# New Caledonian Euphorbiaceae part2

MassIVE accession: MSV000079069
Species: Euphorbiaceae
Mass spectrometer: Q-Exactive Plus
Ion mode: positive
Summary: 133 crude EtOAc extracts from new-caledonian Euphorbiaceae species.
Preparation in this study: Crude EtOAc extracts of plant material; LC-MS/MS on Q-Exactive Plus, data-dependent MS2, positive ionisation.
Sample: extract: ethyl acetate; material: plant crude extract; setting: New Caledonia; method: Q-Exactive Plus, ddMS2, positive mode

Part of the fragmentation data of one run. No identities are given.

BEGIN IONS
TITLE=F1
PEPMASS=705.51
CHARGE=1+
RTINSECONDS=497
164.0934 1
419.2249 1
420.2288 1
705.5079 100
END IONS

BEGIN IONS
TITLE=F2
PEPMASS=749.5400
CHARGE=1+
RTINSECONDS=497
105.0705 1
107.0858 1
463.2526 1
464.2543 1
749.5333 100
END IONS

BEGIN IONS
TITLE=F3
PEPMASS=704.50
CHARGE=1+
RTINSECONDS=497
164.0935 1
419.2249 3
420.2286 1
704.4996 100
END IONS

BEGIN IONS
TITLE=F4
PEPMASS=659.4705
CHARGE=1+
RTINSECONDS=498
89.0602 1
375.1982 3
376.2021 1
659.4698 100
END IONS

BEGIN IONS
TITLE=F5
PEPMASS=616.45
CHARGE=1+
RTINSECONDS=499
331.1723 3
616.4473 100
END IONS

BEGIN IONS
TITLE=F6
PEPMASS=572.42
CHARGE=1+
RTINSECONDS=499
63.8936 1
287.1466 4
572.4219 100
END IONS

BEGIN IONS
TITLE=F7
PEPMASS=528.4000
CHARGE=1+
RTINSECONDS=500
63.9004 2
243.1205 3
528.3954 100
END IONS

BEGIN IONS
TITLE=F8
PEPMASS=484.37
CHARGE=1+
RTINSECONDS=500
64.0636 3
199.0943 1
484.3691 100
END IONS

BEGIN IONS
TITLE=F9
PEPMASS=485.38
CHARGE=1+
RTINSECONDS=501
89.0604 1
96.7743 1
485.3780 100
END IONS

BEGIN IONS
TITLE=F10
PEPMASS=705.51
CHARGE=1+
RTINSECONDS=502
164.0930 1
705.5101 100
END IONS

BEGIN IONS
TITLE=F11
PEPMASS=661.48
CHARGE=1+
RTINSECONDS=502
81.0704 1
95.0861 1
661.4839 100
END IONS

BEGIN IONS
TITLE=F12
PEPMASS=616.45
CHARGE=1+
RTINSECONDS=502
81.0704 1
89.0602 2
95.0860 2
107.0859 1
331.1727 3
616.4473 100
END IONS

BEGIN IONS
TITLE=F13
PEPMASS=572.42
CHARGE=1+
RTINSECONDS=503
89.0602 1
287.1465 4
572.4215 100
END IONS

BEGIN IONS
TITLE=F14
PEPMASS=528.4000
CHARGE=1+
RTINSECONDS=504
89.0602 2
243.1203 3
528.3949 100
END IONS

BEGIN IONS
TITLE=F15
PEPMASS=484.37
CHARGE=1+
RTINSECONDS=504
89.0599 3
199.0942 2
484.3690 100
END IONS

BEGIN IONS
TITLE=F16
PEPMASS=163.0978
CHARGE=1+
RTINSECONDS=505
54.0345 90
56.0502 2
68.0501 3
80.0374 2
81.0452 75
81.0704 3
82.0530 5
83.0608 3
93.0702 3
95.0607 12
95.0858 2
97.0764 4
98.0716 3
107.0605 3
107.0857 8
109.0761 2
110.0714 3
113.9638 6
120.0558 4
121.0639 9
121.0761 7
121.1015 3
122.0714 100
123.0789 7
136.0868 41
140.0816 6
146.0710 5
163.0976 100
END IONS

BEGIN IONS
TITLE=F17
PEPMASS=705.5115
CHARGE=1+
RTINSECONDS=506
81.0704 1
95.0861 1
705.5109 100
END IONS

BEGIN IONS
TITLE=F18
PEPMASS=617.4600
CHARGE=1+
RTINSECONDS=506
57.0706 1
67.0550 1
79.0545 1
81.0705 2
89.0602 1
93.0704 1
95.0858 2
105.0702 1
107.0859 1
109.1019 1
119.0859 1
121.1014 1
133.1015 1
135.1170 1
147.1173 1
157.1015 1
159.1172 1
173.1327 1
617.4587 100
END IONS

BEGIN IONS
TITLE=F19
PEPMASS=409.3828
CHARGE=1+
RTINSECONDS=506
67.0548 9
69.0704 20
81.0703 59
83.0860 12
93.0702 13
95.0859 100
107.0858 23
109.1014 68
119.0855 10
121.1012 29
123.1169 37
133.1012 15
135.1168 27
137.1324 60
147.1167 17
149.1323 29
161.1321 15
163.1479 20
175.1480 12
177.1637 10
189.1637 14
191.1792 13
203.1792 14
217.1947 10
229.1948 24
257.2260 12
271.2413 11
409.3831 14
END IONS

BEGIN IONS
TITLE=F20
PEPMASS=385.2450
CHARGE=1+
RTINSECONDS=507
57.0705 4
71.0860 5
77.0172 2
102.0122 39
118.9732 6
160.9947 78
161.9965 1
231.0979 2
273.1196 100
274.1224 6
385.2451 30
END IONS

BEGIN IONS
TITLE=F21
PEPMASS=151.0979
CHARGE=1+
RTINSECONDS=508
56.0502 3
67.0297 5
68.0501 16
69.0453 13
70.0658 4
81.0451 3
82.0657 6
83.0610 9
84.0562 7
93.0451 2
93.0703 2
95.0610 3
95.0860 5
97.0765 6
107.0606 4
109.0651 4
109.0764 17
109.1014 2
110.0717 49
110.0833 6
111.0795 66
122.0713 4
123.0818 4
123.0904 3
124.0872 17
134.0713 11
135.0918 3
151.0978 100
END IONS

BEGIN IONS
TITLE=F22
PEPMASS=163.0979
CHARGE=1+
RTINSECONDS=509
54.0346 92
55.0379 2
56.0502 2
68.0501 3
80.0376 2
81.0453 71
81.0703 2
82.0532 4
83.0609 3
95.0607 11
97.0765 5
98.0717 2
107.0606 2
107.0858 7
108.0559 2
110.0715 3
113.9639 5
120.0557 5
121.0641 7
121.0762 6
121.1010 4
122.0715 96
123.0790 7
136.0870 42
137.0904 2
140.0818 6
146.0713 4
163.0978 100
END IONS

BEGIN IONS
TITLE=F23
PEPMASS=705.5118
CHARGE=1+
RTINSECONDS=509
95.0860 1
105.0702 1
311.2949 1
705.5102 100
END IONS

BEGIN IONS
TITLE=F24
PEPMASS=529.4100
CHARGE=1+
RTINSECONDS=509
57.0706 1
81.0703 1
89.0602 2
159.1175 1
529.4063 100
END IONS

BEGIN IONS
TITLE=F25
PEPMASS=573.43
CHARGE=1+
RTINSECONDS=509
89.0603 1
95.0861 1
573.4328 100
END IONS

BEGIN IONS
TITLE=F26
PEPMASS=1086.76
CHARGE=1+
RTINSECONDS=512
242.1176 2
1086.7562 100
END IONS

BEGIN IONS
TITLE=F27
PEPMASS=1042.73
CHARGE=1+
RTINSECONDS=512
1041.7275 90
1042.7301 100
END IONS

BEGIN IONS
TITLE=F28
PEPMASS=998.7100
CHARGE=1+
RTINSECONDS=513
997.7015 95
998.7050 100
END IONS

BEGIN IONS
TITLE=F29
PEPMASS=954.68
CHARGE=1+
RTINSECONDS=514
953.6745 97
954.6776 100
END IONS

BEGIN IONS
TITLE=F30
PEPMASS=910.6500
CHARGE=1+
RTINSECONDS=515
909.6491 87
910.6522 100
END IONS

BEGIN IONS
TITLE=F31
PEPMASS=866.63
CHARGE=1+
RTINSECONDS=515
865.6220 93
866.6255 100
END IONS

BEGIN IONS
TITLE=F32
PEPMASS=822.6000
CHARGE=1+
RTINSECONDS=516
96.7667 1
822.5989 100
END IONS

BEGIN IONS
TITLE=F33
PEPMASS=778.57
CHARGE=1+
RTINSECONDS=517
93.0703 1
95.0860 1
151.0748 1
189.0914 1
778.5726 100
END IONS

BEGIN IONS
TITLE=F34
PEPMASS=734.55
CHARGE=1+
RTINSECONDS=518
733.5430 100
734.5464 79
END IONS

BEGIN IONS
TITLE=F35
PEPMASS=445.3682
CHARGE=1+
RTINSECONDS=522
55.0550 24
57.0707 53
67.0549 10
69.0706 68
71.0862 27
81.0704 43
83.0861 55
85.1018 19
93.0702 22
95.0859 45
97.1017 42
107.0860 23
109.1016 25
111.0809 12
111.1172 25
121.1015 17
123.1175 13
135.1172 17
137.0601 11
139.0754 100
149.1328 14
151.0755 18
163.1484 12
165.0549 20
165.0910 23
203.1067 4
307.2988 9
417.3724 7
END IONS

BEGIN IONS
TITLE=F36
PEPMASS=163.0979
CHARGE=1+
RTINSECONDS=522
54.0346 89
56.0503 2
68.0501 3
81.0452 69
81.0704 2
82.0487 1
82.0531 5
82.0659 2
83.0610 3
93.0704 2
95.0607 12
97.0766 5
107.0606 2
107.0861 4
109.0764 2
110.0715 3
113.9638 5
120.0559 5
121.0639 8
121.0761 7
122.0715 96
123.0792 8
123.0918 1
136.0869 43
137.0911 2
140.0821 4
146.0715 5
163.0978 100
END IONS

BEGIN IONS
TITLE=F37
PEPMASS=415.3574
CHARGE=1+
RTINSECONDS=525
55.0549 2
57.0707 9
69.0706 5
71.0862 6
81.0705 3
83.0861 3
85.1015 4
95.0861 5
97.1013 2
109.1014 3
121.1015 2
123.0807 2
135.0807 4
149.0956 3
150.0677 2
151.0754 100
152.0785 5
159.1169 1
163.0753 3
163.1118 2
165.0911 4
173.0961 2
177.0911 25
178.0945 2
187.1119 2
191.1067 36
192.1101 2
205.1223 15
END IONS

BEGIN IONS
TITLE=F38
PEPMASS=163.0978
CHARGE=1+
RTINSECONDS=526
54.0346 85
56.0502 3
68.0500 3
72.9376 2
80.0375 4
81.0452 68
82.0531 4
83.0609 2
95.0607 12
97.0764 5
98.0715 2
107.0606 2
107.0859 3
109.0764 1
110.0716 2
113.9639 7
120.0555 3
121.0636 8
121.0762 7
121.1014 2
122.0715 97
123.0802 6
131.9740 2
135.0666 2
136.0869 49
140.0818 6
146.0709 4
163.0977 100
END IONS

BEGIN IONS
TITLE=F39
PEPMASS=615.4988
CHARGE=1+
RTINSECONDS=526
55.0549 34
57.0706 34
67.0548 60
69.0705 61
79.0548 29
81.0704 92
83.0860 50
89.0602 99
93.0703 56
95.0859 100
97.1016 28
105.0702 37
107.0858 55
109.1014 58
119.0857 53
121.1013 57
131.0854 31
133.0860 29
133.1012 38
135.1167 41
145.1012 42
147.1167 35
149.1323 28
161.1325 35
173.1319 29
175.1482 29
187.1479 27
201.1637 27
END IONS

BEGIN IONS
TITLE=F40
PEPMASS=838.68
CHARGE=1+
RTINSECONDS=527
95.0861 1
553.4073 3
554.4125 1
838.6900 100
END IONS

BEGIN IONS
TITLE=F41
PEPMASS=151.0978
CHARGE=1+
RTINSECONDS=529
56.0502 3
58.0657 2
59.0611 2
67.0296 6
68.0501 17
69.0453 13
70.0657 3
81.0453 3
82.0656 6
83.0608 9
84.0561 5
93.0451 4
93.0703 2
94.0655 3
95.0607 5
97.0763 4
107.0606 3
108.0561 2
109.0641 3
109.0764 16
110.0715 50
111.0793 69
122.0714 5
123.0918 3
124.0870 17
134.0712 14
135.0918 3
151.0976 100
END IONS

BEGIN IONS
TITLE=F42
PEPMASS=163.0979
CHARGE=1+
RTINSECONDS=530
54.0346 87
56.0503 3
68.0501 3
72.9377 2
80.0373 3
81.0452 67
82.0486 2
82.0531 4
83.0609 2
95.0608 13
97.0764 4
98.0717 2
107.0606 2
107.0858 3
109.0764 2
110.0716 3
113.9639 9
120.0559 3
121.0640 8
121.0763 5
121.1014 2
122.0715 100
123.0804 6
136.0870 47
137.0905 2
140.0818 6
146.0714 4
163.0978 99
END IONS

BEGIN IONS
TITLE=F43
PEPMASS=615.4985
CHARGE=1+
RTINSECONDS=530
57.0705 14
67.0548 21
69.0705 23
71.0862 15
79.0547 9
81.0705 36
83.0861 19
87.0444 10
89.0602 100
93.0703 20
95.0860 33
97.1014 11
105.0700 12
107.0857 22
109.1016 20
119.0857 14
121.1016 19
123.1172 12
131.0854 11
133.0862 32
133.1012 13
135.1171 17
145.1015 13
147.1171 10
161.1326 14
173.1329 9
175.1479 10
199.1484 10
END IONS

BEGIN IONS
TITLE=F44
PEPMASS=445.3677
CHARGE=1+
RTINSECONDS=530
55.0549 10
57.0706 30
69.0705 32
71.0862 21
81.0703 13
83.0861 24
85.1016 12
93.0704 6
95.0859 13
97.1015 16
107.0858 11
109.1016 10
111.1173 8
135.0810 5
137.0598 18
139.0753 26
149.0961 12
151.0755 14
165.0546 18
165.0909 13
175.1114 7
177.0910 100
178.0947 7
179.0703 19
181.0864 6
193.0864 7
203.1069 7
403.3573 14
END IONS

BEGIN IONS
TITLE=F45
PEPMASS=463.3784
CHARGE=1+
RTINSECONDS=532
55.0550 13
57.0706 43
69.0705 46
71.0861 30
81.0705 14
83.0860 32
85.1017 18
89.0601 11
95.0860 13
97.1016 23
107.0858 10
109.1012 10
111.1172 14
137.0597 31
139.0754 47
141.0547 9
149.0960 10
151.0753 20
165.0546 21
165.0906 12
167.0700 15
177.0909 100
179.0703 31
193.0855 11
399.3633 14
403.3560 15
417.3723 11
445.3672 28
END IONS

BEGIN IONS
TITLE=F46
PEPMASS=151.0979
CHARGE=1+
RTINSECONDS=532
56.0503 3
67.0298 7
68.0332 3
68.0502 13
69.0454 12
70.0658 2
81.0454 3
81.0704 2
82.0657 5
83.0610 9
84.0562 6
93.0452 3
93.0702 2
95.0609 4
95.0859 4
97.0764 4
107.0609 3
108.0562 2
109.0652 3
109.0765 16
110.0717 51
111.0795 73
122.0715 5
123.0921 3
124.0872 17
134.0714 13
135.0919 3
151.0978 100
END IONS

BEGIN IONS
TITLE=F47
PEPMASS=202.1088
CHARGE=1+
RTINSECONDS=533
67.0296 2
68.0501 3
79.0296 6
93.0451 6
95.0607 3
107.0606 2
119.0609 3
120.0558 19
121.0640 5
134.0713 6
136.0867 2
145.1015 3
147.1166 1
159.1172 2
160.0869 2
161.0822 100
162.0890 6
175.0975 5
179.0928 6
202.1086 19
END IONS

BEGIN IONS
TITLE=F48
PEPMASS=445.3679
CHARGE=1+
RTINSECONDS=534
55.0549 20
57.0706 48
67.0548 11
69.0705 81
71.0861 36
81.0704 48
83.0860 60
85.1017 19
93.0703 23
95.0859 44
97.0651 8
97.1015 40
107.0858 27
109.1014 26
111.0806 13
111.1170 28
121.1013 21
123.1170 14
135.1169 19
137.0594 10
139.0753 100
149.1325 18
151.0753 15
163.1480 16
165.0544 27
165.0909 24
177.0911 18
203.1076 9
END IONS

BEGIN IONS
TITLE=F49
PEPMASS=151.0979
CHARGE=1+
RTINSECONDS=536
56.0502 3
59.0610 2
67.0297 7
68.0331 3
68.0501 14
69.0453 13
81.0453 3
82.0656 6
83.0609 10
84.0561 7
93.0451 3
93.0701 2
95.0608 5
95.0858 3
97.0763 5
107.0605 4
108.0558 3
109.0655 3
109.0764 17
110.0716 53
110.0833 8
111.0794 68
122.0715 5
123.0919 4
124.0870 17
134.0712 13
135.0915 5
151.0976 100
END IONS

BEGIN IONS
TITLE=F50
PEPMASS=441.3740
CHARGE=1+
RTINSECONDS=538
57.0706 15
69.0705 33
81.0705 51
83.0860 19
85.0652 14
93.0702 17
95.0860 100
97.1017 14
105.0700 8
107.0859 56
109.1016 84
111.1172 8
119.0854 28
121.1014 67
123.1170 38
133.1013 40
135.1168 46
137.1324 40
147.1168 18
149.1327 27
161.1325 30
163.1480 20
173.1326 8
175.1479 18
189.1639 14
191.1794 17
203.1796 15
257.2250 15
END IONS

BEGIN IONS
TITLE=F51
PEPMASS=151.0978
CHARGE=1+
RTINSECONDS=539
56.0501 3
58.0658 2
63.9526 4
67.0296 6
68.0330 3
68.0500 12
69.0452 9
70.0657 2
81.0451 3
82.0656 5
83.0608 11
84.0559 6
93.0450 3
94.0653 2
95.0608 4
95.0856 3
97.0762 4
107.0605 4
109.0763 15
110.0714 52
110.0833 7
111.0793 73
122.0712 4
123.0917 3
124.0869 17
134.0710 13
135.0914 5
151.0974 100
END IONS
